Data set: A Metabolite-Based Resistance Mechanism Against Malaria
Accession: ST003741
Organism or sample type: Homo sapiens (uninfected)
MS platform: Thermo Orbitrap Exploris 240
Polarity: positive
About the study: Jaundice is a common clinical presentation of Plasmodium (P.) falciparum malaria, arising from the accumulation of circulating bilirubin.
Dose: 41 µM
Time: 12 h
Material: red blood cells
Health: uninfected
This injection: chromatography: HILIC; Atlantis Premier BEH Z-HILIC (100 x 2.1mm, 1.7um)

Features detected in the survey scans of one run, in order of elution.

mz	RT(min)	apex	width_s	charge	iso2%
481.1949	9.72	2.1e5	7	-	-
753.7588	9.72	2.0e5	9	-	-
336.0517	9.72	1.4e5	11	-	-
262.0856	9.72	1.4e5	12	-	-
502.2034	9.72	1.3e5	11	-	-
132.1016	9.74	4.3e5	158	-	-
171.1488	9.74	3.2e5	111	-	-
265.1017	9.75	3.6e5	13	-	-
239.1254	9.75	3.4e5	6	-	-
619.2341	9.75	2.6e5	11	-	-
295.0249	9.75	2.2e5	12	-	-
735.7771	9.75	1.5e5	7	-	-
104.0703	9.75	1.4e5	5	-	-
125.0706	9.75	1.2e5	35	-	-
793.2030	9.75	1.1e5	12	-	-
552.0970	9.75	9.9e4	4	-	-
184.9851	9.77	5.1e5	119	-	-
501.1912	9.77	3.1e5	13	-	-
300.2011	9.77	1.5e5	361	-	-
263.0915	9.77	1.5e5	14	-	-
247.1282	9.77	1.3e5	4	-	-
261.1304	9.77	9.6e4	7	-	-
521.1673	9.78	5.7e5	4	-	-
537.1414	9.78	3.5e5	4	-	-
280.1872	9.78	1.9e5	11	-	-
146.1648	9.78	1.9e5	4	-	-
298.1536	9.78	1.4e5	4	-	-
370.1747	9.78	1.4e5	5	-	-
264.0863	9.78	1.1e5	4	-	-
144.1380	9.78	7.1e4	122	-	-
299.0431	9.80	3.3e5	6	-	-
72.0806	9.80	2.4e5	8	-	-
616.1750	9.80	8.9e4	14	-	-
351.0565	9.80	7.5e4	4	-	-
512.4145	9.80	6.3e4	17	-	-
146.0809	9.80	5.6e4	125	-	-
309.2265	9.80	5.2e4	14	-	-
113.1070	9.81	4.8e5	22	-	-
102.1274	9.81	2.1e5	44	-	-
406.1312	9.81	1.0e5	7	-	-
422.1050	9.81	8.1e4	4	-	-
438.3780	9.81	6.8e4	333	-	-
230.0783	9.83	7.7e4	6	-	-
173.0780	9.83	7.1e4	67	-	-
192.1226	9.83	5.3e4	20	-	-
352.2450	9.83	5.2e4	7	-	-
452.3937	9.83	5.0e4	227	-	-
185.9830	9.84	5.2e5	64	-	-
203.2225	9.84	2.8e5	34	-	-
159.1488	9.84	6.3e4	206	-	-
194.1171	9.86	4.6e5	11	-	-
115.1227	9.87	4.2e5	6	-	-
102.1274	9.87	2.1e5	21	-	-
368.2189	9.87	1.1e5	8	1	-
176.1277	9.87	5.3e4	21	-	-
76.0391	9.89	3.4e5	16	-	-
83.0601	9.89	1.9e5	8	-	-
417.2212	9.89	1.3e5	5	1	-
217.1042	9.89	8.8e4	79	-	-
221.1024	9.89	5.4e4	8	-	-
118.0859	9.91	4.8e5	7	-	-
247.1081	9.91	3.4e5	16	-	-
129.1019	9.91	2.2e5	47	1	-
162.1121	9.91	1.6e5	19	1	-
90.0910	9.91	1.1e5	13	-	-
257.1715	9.91	5.8e4	9	-	-
154.1335	9.92	3.6e5	8	1	-
395.2392	9.92	6.2e4	10	-	-
95.0601	9.92	6.0e4	12	-	-
253.2633	9.92	5.1e4	193	-	-
359.0906	9.94	1.7e5	12	-	-
527.1411	9.95	9.3e4	10	1	-
245.9928	9.95	8.6e4	11	-	-
472.2390	9.95	8.0e4	9	-	-
233.0781	9.95	6.6e4	35	-	-
147.0718	9.97	1.5e5	6	-	-
245.0200	9.97	1.0e5	12	-	-
200.1274	9.97	7.0e4	14	-	-
262.1279	9.97	6.5e4	7	-	-
371.0463	9.98	1.6e5	10	-	-
349.0644	9.98	1.2e5	10	-	-
167.0214	9.98	1.2e5	7	-	-
346.0562	9.98	1.1e5	9	-	-
373.0416	9.98	7.1e4	8	-	-
244.0221	9.98	7.1e4	12	-	-
191.1134	9.98	6.1e4	10	-	-
84.0441	10.00	5.7e5	7	1	-
315.1268	10.00	2.1e5	7	-	-
372.0440	10.00	1.6e5	9	1	-
385.1743	10.00	1.4e5	7	1	-
514.1069	10.00	1.4e5	8	1	-
495.1333	10.00	1.2e5	7	-	-
293.0836	10.00	9.2e4	6	-	-
153.0655	10.00	7.4e4	8	-	-
518.1128	10.00	7.0e4	8	-	-
505.1594	10.00	6.6e4	10	-	-
293.1451	10.00	5.1e4	6	-	-
685.1662	10.00	5.0e4	6	-	-
222.9876	10.00	5.0e4	11	-	-
118.0860	10.01	4.4e5	7	-	-
114.0659	10.01	4.3e5	16	-	-
225.1263	10.01	3.8e5	11	1	-
115.1227	10.01	3.1e5	4	-	-
154.1335	10.01	2.8e5	5	-	-
148.0731	10.01	2.3e5	7	-	-
101.0707	10.01	2.1e5	7	-	-
151.0474	10.01	2.0e5	7	-	-
152.0314	10.01	1.8e5	7	-	-
492.1251	10.01	1.5e5	7	1	-
337.1088	10.01	1.5e5	8	1	-
350.0623	10.01	1.4e5	9	1	-
477.1606	10.01	1.3e5	7	1	-
198.1181	10.01	1.2e5	10	-	-
496.1304	10.01	9.9e4	7	1	-
331.0918	10.01	9.8e4	8	-	-
682.1575	10.01	7.6e4	7	-	-
213.1359	10.01	6.5e4	6	-	-
540.0948	10.01	6.3e4	9	1	-
380.1896	10.01	6.2e4	7	-	-
351.0599	10.01	5.1e4	9	-	-
207.0138	10.03	2.7e5	13	-	-
74.0971	10.03	2.5e5	6	-	-
252.1436	10.03	2.2e5	10	-	-
198.1296	10.03	9.4e4	7	-	-
270.1919	10.03	8.3e4	9	-	-
503.1731	10.03	6.6e4	7	-	-
499.1426	10.03	6.6e4	8	-	-
482.4041	10.03	5.6e4	267	1	-
194.1171	10.04	4.2e5	7	-	-
375.0648	10.04	7.0e4	13	-	-
109.0757	10.04	5.6e4	12	-	-
290.9649	10.04	5.6e4	10	-	-
334.3371	10.04	5.1e4	219	-	-
417.2213	10.07	5.7e4	5	-	-
167.1539	10.12	1.4e5	245	-	-
74.0950	10.15	1.0e5	18	-	-
118.0860	10.17	4.6e5	12	-	-
162.0757	10.17	6.2e4	240	-	-
113.1070	10.20	4.2e5	11	-	-
191.1386	10.20	1.7e5	8	1	-
117.1383	10.20	7.8e4	119	-	-
321.0333	10.20	5.8e4	7	-	-
114.0659	10.21	4.1e5	4	-	-
347.0333	10.21	5.8e4	7	-	-
322.0311	10.21	5.6e4	7	-	-
146.1649	10.23	3.9e5	29	-	-
177.0243	10.23	3.7e5	9	1	-
87.0550	10.23	2.0e5	7	-	-
192.9982	10.23	1.5e5	10	-	-
198.1268	10.23	1.4e5	4	1	-
331.0594	10.23	8.6e4	7	-	-
252.1437	10.23	8.2e4	8	-	-
318.0250	10.23	6.5e4	6	-	-
344.0130	10.23	6.4e4	7	-	-
343.0151	10.23	6.0e4	6	-	-
104.1067	10.23	5.8e4	15	-	-
155.0424	10.23	5.3e4	6	-	-
303.0605	10.23	5.3e4	7	-	-
263.0821	10.25	5.7e5	7	1	-
247.1082	10.25	2.2e5	6	-	-
284.1059	10.25	1.4e5	6	-	-
210.1960	10.25	1.0e5	160	-	-
434.1265	10.25	5.5e4	5	-	-
194.1171	10.26	4.4e5	17	-	-
88.0390	10.26	6.1e4	7	-	-
110.0567	10.28	1.4e5	7	-	-
113.1070	10.29	4.1e5	14	-	-
150.0134	10.29	5.3e4	7	-	-
146.1649	10.31	3.6e5	10	1	-
69.0446	10.37	8.1e4	355	-	-
194.1171	10.45	3.9e5	21	-	-
195.1543	10.46	1.3e5	8	-	-
115.1227	10.55	4.0e5	95	-	-
182.1648	10.55	1.9e5	118	-	-
143.1540	10.55	1.0e5	187	-	-
113.1070	10.58	4.2e5	29	-	-
156.1492	10.60	9.0e4	178	-	-
255.1004	10.61	2.3e5	7	1	-
116.1067	10.61	1.0e5	241	-	-
70.0650	10.61	6.7e4	120	-	-
74.0944	10.61	6.3e4	6	-	-
75.0932	10.61	5.4e4	219	-	-
230.1131	10.63	5.1e5	7	1	-
323.1442	10.63	3.0e5	8	1	-
344.0904	10.65	6.8e4	7	-	-
185.9830	10.66	4.4e5	7	-	-
88.0754	10.69	2.5e5	54	-	-
195.0794	10.71	4.3e5	7	1	4
274.0916	10.74	4.5e5	7	1	-
375.2230	10.75	2.6e5	8	1	-
314.0840	10.75	1.2e5	7	1	-
292.1022	10.75	1.1e5	7	-	-
185.9830	10.78	4.7e5	44	-	-
393.3382	10.81	6.2e4	50	-	-
159.0761	10.83	2.5e5	7	1	-
214.0584	10.83	5.1e4	14	-	-
198.0845	10.84	2.3e5	7	-	-
220.0664	10.84	6.0e4	7	-	-
348.0697	10.88	2.4e5	18	1	-
112.0867	10.89	2.6e5	12	1	-
194.1171	10.92	4.1e5	16	-	-
203.1498	10.92	1.3e5	6	-	-
74.0949	10.95	8.9e4	10	-	-
312.1160	10.97	9.0e4	7	-	-
154.1336	10.97	8.2e4	8	-	-
227.0335	10.97	6.7e4	10	-	-
218.1243	10.97	5.9e4	6	-	-
142.9382	10.97	5.9e4	27	-	-
374.0122	10.97	5.3e4	8	-	-
361.0587	10.97	5.0e4	8	-	-
84.0441	10.98	2.6e5	7	-	-
192.0239	10.98	2.4e5	9	-	-
102.0547	10.98	1.8e5	7	-	-
263.0821	10.98	1.6e5	6	-	-
374.3005	10.98	1.5e5	44	-	-
351.1577	10.98	8.7e4	6	-	-
351.0326	10.98	8.1e4	7	-	-
352.0304	10.98	7.5e4	7	-	-
147.0761	10.98	6.7e4	7	-	-
252.1437	10.98	6.3e4	8	-	-
328.0899	10.98	6.2e4	5	-	-
118.0860	11.00	5.2e5	79	-	-
132.0765	11.00	9.3e4	7	-	-
333.0599	11.00	8.6e4	7	-	-
207.9978	11.00	7.6e4	10	-	-
135.0664	11.00	6.1e4	7	-	-
373.0145	11.00	5.8e4	7	-	-
247.1082	11.00	5.5e4	5	-	-
194.1171	11.03	4.5e5	18	-	-
216.0626	11.09	5.4e5	7	1	-
238.0446	11.09	1.0e5	7	-	-
198.0521	11.11	5.4e4	7	-	-
88.0754	11.15	2.2e5	19	-	-
369.0752	11.26	6.2e4	7	-	-
194.1171	11.28	3.9e5	4	-	-
388.3162	11.28	5.1e4	68	1	-
118.1224	11.31	6.3e4	230	-	-
615.1732	11.32	9.5e4	6	-	-
309.0883	11.32	6.5e4	7	-	-
637.1554	11.32	6.1e4	7	-	-
346.0373	11.32	5.7e4	7	-	-
72.0806	11.34	2.2e5	14	-	-
346.0462	11.34	2.0e5	8	1	-
352.0542	11.34	1.4e5	10	1	-
368.0281	11.34	7.1e4	8	-	-
409.1532	11.34	6.9e4	7	-	-
113.1070	11.35	4.0e5	45	-	-
171.1488	11.35	2.4e5	26	-	-
206.6530	11.35	1.4e5	4	-	-
374.0361	11.35	5.3e4	10	-	-
90.0911	11.37	1.2e5	407	-	-
194.1171	11.48	3.7e5	9	-	-
309.1286	11.48	1.3e5	7	1	-
252.1073	11.48	8.3e4	7	-	-
457.1676	11.53	4.3e5	9	1	9
233.6544	11.56	5.7e4	16	-	-
179.6296	11.57	9.2e4	5	-	-
474.1028	11.59	1.2e5	7	1	-
890.7042	11.59	5.4e4	15	-	-
118.0860	11.62	4.1e5	13	-	-
88.0754	11.63	2.3e5	25	-	-
841.4439	11.63	5.2e4	11	-	-
194.1171	11.65	3.8e5	6	-	-
206.6502	11.65	9.5e4	20	1	-
797.1045	11.65	5.7e4	7	-	-
364.3414	11.66	5.9e4	234	-	-
411.2958	11.70	1.1e5	19	1	-
137.0454	11.71	8.5e4	5	-	-
370.2460	11.71	8.3e4	11	-	-
240.1801	11.73	1.6e5	185	1	-
157.1332	11.73	1.0e5	238	-	-
394.3520	11.73	5.4e4	253	-	-
841.3323	11.74	8.5e4	10	-	-
890.6456	11.74	7.4e4	11	-	-
890.8214	11.74	7.3e4	6	-	-
851.9704	11.74	5.1e4	13	-	-
890.5859	11.76	8.3e4	8	-	-
223.6337	11.76	5.8e4	8	-	-
194.1171	11.77	3.8e5	8	-	-
132.1016	11.77	2.9e5	7	-	-
841.1095	11.77	5.8e4	7	-	-
113.1071	11.79	4.0e5	12	-	-
393.0174	11.79	1.5e5	20	-	-
179.6268	11.79	1.1e5	13	-	-
306.0925	11.79	1.1e5	5	-	-
97.0758	11.79	1.0e5	313	-	-
890.8808	11.79	9.3e4	5	-	-
357.2299	11.79	8.5e4	12	1	-
490.2496	11.79	8.5e4	7	-	-
446.2597	11.79	7.1e4	9	1	-
503.1791	11.79	5.2e4	11	-	-
379.2308	11.79	5.1e4	12	-	-
428.0270	11.80	9.7e4	17	-	-
408.9914	11.80	8.9e4	20	-	-
199.6413	11.80	7.0e4	12	-	-
843.6664	11.80	6.3e4	6	-	-
185.1644	11.80	6.0e4	254	-	-
841.1654	11.80	5.3e4	19	3	-
118.0860	11.82	4.4e5	9	-	-
358.2462	11.82	3.5e5	14	-	-
292.0956	11.82	9.3e4	7	-	-
251.1848	11.82	8.1e4	359	-	-
841.2772	11.82	6.8e4	21	-	-
89.3128	11.82	6.6e4	11	-	-
309.1286	11.82	6.3e4	7	-	-
134.0445	11.84	5.5e5	4	-	-
179.1313	11.84	1.2e5	6	-	-
179.1331	11.84	7.3e4	12	-	-
303.0673	11.84	5.4e4	7	-	-
428.2858	11.85	2.7e5	9	1	-
719.0818	11.85	2.5e5	12	1	10
890.7636	11.85	9.6e4	7	-	-
741.0634	11.85	6.2e4	14	-	-
797.0519	11.85	6.0e4	9	-	-
394.1116	11.85	6.0e4	17	-	-
198.1233	11.85	5.1e4	9	-	-
890.7043	11.87	8.7e4	9	-	-
486.1044	11.87	8.2e4	6	-	-
432.0558	11.87	5.9e4	6	-	-
273.9877	11.87	5.7e4	10	-	-
735.0488	11.87	5.2e4	12	-	-
233.0664	11.87	5.0e4	16	-	-
482.0909	11.88	4.0e5	7	1	-
387.0094	11.88	2.3e5	18	1	8
138.0579	11.88	1.7e5	6	-	-
350.0508	11.88	1.0e5	15	-	-
520.0376	11.88	7.5e4	9	-	-
88.0390	11.88	6.2e4	7	-	-
132.0764	11.88	5.6e4	10	-	-
114.0659	11.90	3.2e5	78	-	-
115.1227	11.90	3.2e5	28	-	-
372.0389	11.90	1.1e5	17	-	-
178.0083	11.90	7.0e4	9	-	-
336.3101	11.90	5.9e4	136	-	-
796.9470	11.91	6.6e4	5	-	-
232.9613	11.91	6.0e4	10	-	-
343.2332	11.91	5.3e4	14	-	-
205.0814	11.91	5.3e4	7	-	-
194.1171	11.94	4.2e5	11	-	-
336.1395	11.94	1.7e5	7	-	-
249.1077	11.96	1.4e5	7	-	-
335.0632	11.99	1.2e5	36	-	-
72.0806	12.02	2.5e5	27	-	-
504.1229	12.07	1.3e5	9	1	-
797.1058	12.07	7.8e4	12	-	-
797.1574	12.07	5.7e4	8	-	-
526.1047	12.07	5.5e4	8	-	-
175.1437	12.08	4.4e5	7	1	-
74.0954	12.08	2.5e5	4	-	-
254.9932	12.08	9.0e4	10	-	-
441.1906	12.08	7.4e4	9	1	-
258.9993	12.08	5.2e4	10	-	-
115.0878	12.10	2.2e5	8	-	-
178.0583	12.10	2.1e5	7	-	-
110.0710	12.10	1.8e5	7	-	-
161.0932	12.10	1.1e5	7	-	-
184.0785	12.10	8.9e4	7	-	-
200.0403	12.10	8.9e4	9	-	-
274.1029	12.10	8.9e4	6	-	-
258.0015	12.10	8.8e4	10	-	-
203.2226	12.10	8.1e4	19	-	-
157.0735	12.10	6.6e4	7	-	-
194.1171	12.11	3.8e5	13	-	-
260.1964	12.13	7.7e4	6	-	-
189.1535	12.16	1.5e5	5	-	-
287.0802	12.18	7.4e4	356	-	-
799.4219	12.18	6.0e4	4	-	-
130.0860	12.19	1.9e5	12	-	-
841.2205	12.19	8.4e4	4	-	-
190.1567	12.21	1.4e5	9	-	-
574.0932	12.21	6.2e4	8	-	-
115.1227	12.22	3.2e5	196	-	-
189.1639	12.22	1.2e5	10	-	-
797.1584	12.24	8.8e4	5	-	-
606.0831	12.24	7.1e4	24	-	-
189.1521	12.24	5.4e4	10	-	-
796.9985	12.25	8.9e4	4	-	-
73.7908	12.25	8.7e4	5	-	-
194.1171	12.27	3.9e5	4	-	-
686.0969	12.28	4.0e5	8	1	-
708.0787	12.28	8.2e4	8	1	-
702.0714	12.28	7.3e4	8	-	-
134.1173	12.28	5.4e4	163	-	-
73.7910	12.30	1.8e5	5	-	-
425.1957	12.30	5.8e4	28	-	-
263.0521	12.33	9.9e4	15	-	-
657.3716	12.33	7.3e4	13	2	-
841.2763	12.36	1.4e5	4	-	-
891.0593	12.39	5.1e4	13	-	-
205.1542	12.42	9.7e4	14	-	-
300.0619	12.42	5.5e4	6	-	-
797.3673	12.42	5.2e4	6	-	-
841.2761	12.44	1.1e5	5	-	-
841.1101	12.44	1.1e5	5	-	-
621.8546	12.44	5.2e4	12	2	-
890.5279	12.48	6.8e4	11	-	-
841.5006	12.52	6.6e4	5	-	-
890.4683	12.52	5.0e4	5	-	-
161.1281	12.55	5.6e4	6	-	-
274.1029	12.56	6.1e4	6	-	-
